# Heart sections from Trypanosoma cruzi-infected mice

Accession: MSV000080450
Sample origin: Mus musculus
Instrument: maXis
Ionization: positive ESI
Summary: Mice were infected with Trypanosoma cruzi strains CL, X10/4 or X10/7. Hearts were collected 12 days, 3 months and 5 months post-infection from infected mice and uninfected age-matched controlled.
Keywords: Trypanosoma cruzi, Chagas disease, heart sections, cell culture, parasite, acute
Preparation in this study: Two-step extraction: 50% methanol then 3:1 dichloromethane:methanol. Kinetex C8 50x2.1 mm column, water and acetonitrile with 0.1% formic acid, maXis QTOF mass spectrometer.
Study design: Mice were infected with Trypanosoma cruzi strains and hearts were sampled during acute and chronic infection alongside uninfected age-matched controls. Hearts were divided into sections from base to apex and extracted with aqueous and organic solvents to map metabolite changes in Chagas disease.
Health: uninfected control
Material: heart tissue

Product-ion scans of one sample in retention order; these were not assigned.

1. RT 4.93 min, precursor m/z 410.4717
large, over 30%: 410.4741
medium, 5 to 30%: 86.0958 125.0050 184.0720 185.0793
small, up to 5%: 97.0693 100.9899 114.1380 121.0689 151.1176 166.0585 186.0671 195.0116 242.2840

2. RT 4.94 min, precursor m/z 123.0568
large, over 30%: 80.0521 123.0570
medium, 5 to 30%: 78.0349 94.0389 102.9562

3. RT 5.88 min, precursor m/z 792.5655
large, over 30%: 184.0752
medium, 5 to 30%: 86.0985 125.0015 651.5361
small, up to 5%: 79.0563 81.0719 91.0560 185.0782

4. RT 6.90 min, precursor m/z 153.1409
large, over 30%: 153.1423
medium, 5 to 30%: 95.0609 96.0822 124.0896 125.1066
small, up to 5%: 110.0699

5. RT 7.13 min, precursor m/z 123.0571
large, over 30%: 80.0534 123.0563
medium, 5 to 30%: 79.0389 79.0555 83.0628 106.0327 107.0630

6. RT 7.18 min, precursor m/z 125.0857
large, over 30%: 84.0559 125.0888
medium, 5 to 30%: 107.0622

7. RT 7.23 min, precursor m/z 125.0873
large, over 30%: 83.0644 125.0849
medium, 5 to 30%: 84.0457

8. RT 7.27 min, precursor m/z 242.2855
large, over 30%: 242.2885
medium, 5 to 30%: 85.1033 105.0720 161.1084 224.0806
small, up to 5%: 134.0828

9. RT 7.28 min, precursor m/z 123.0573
large, over 30%: 78.0375 80.0512 82.0701 84.0518 94.0682 96.0444 107.0625

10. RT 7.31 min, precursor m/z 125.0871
large, over 30%: 83.0625 84.0554
medium, 5 to 30%: 107.0619 108.0584 108.0844 125.0884

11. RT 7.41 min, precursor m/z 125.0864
large, over 30%: 82.0725 83.0617 107.0632
medium, 5 to 30%: 80.0503 84.0648

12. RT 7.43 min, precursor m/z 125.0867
large, over 30%: 83.0619 84.0608 125.0830
medium, 5 to 30%: 78.0366 108.0712

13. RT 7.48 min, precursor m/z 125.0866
large, over 30%: 80.0479 83.0630 100.9485 125.0898
medium, 5 to 30%: 81.0553 107.0650

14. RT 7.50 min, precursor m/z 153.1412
large, over 30%: 153.1398
medium, 5 to 30%: 83.0628 96.0826 98.1003 107.0617
small, up to 5%: 126.0553

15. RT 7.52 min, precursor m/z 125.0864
large, over 30%: 83.0626 125.0853
medium, 5 to 30%: 81.0529 84.0572 94.0671 107.0565

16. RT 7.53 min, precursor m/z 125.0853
large, over 30%: 83.0616
medium, 5 to 30%: 85.0579 107.0620 108.0638 125.0855

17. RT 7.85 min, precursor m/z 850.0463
large, over 30%: 184.0752 807.9979
medium, 5 to 30%: 86.0986 175.9895 245.9361 246.9218 247.9292 299.9276 319.9382 339.9395 563.9763 675.9755 808.9994 850.0449

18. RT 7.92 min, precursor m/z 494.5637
large, over 30%: 494.5689
small, up to 5%: 84.0860 184.0760 199.1250 240.2783 254.2902 266.2836 270.2790 271.3182 292.3043 337.3600 344.3322 399.4139 492.5044

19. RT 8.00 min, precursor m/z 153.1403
large, over 30%: 153.1418
medium, 5 to 30%: 84.0576 94.0654 95.0643 98.0869 110.0736 111.0927 112.0780 135.1000 137.0867

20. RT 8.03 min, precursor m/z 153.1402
large, over 30%: 153.1415
medium, 5 to 30%: 84.0447 84.0703 94.9002 95.0263 96.0789 98.0801 107.0636 112.1094 123.1008 125.1077 127.0530 136.0986

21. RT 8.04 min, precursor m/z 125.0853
large, over 30%: 83.0620 125.0865
medium, 5 to 30%: 81.0532 84.0642 96.0684 107.0627 108.0563 110.0907

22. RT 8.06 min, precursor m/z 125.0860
large, over 30%: 83.0610 125.0849
medium, 5 to 30%: 81.0515 84.0576 98.0615

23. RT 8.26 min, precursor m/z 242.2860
large, over 30%: 242.2876
medium, 5 to 30%: 85.1032 129.0527 154.1215 156.0975 174.0892 202.0967

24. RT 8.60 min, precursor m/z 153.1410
large, over 30%: 153.1405
medium, 5 to 30%: 109.0799 123.0938 125.1110
small, up to 5%: 93.0466 96.0453 110.8938 137.0742

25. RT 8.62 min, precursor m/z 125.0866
large, over 30%: 83.0626 125.0883
medium, 5 to 30%: 84.0593 84.0811 107.0620 108.0565

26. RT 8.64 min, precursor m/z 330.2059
large, over 30%: 107.0612 124.0876 148.0897
medium, 5 to 30%: 83.0601 88.0771 117.0691 130.0718 151.0257 160.1089 165.1142 207.1252 230.1473 263.9380 310.3209

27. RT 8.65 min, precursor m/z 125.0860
large, over 30%: 83.0618 125.0869
medium, 5 to 30%: 82.0636 84.0448 85.0562 97.0478 108.0829

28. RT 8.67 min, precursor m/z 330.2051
large, over 30%: 83.0633 124.0902 148.0892 165.1152
medium, 5 to 30%: 81.0367 87.0494 91.0575 102.0936 107.0602 125.0732 166.0985 207.1283 208.1338 231.1256

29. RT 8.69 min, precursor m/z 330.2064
large, over 30%: 83.0629 124.0888 207.1264
medium, 5 to 30%: 81.0452 84.0585 107.0600 148.0909 165.1158 166.0975 167.1028 181.1559 230.1433 251.1163 328.2856

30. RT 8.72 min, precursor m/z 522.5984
large, over 30%: 522.5981
medium, 5 to 30%: 86.1008 104.1087 125.0020 184.0757
small, up to 5%: 85.1050 96.0554 143.9863 174.0977 185.0756 270.3061 436.4835 450.5039 465.5133
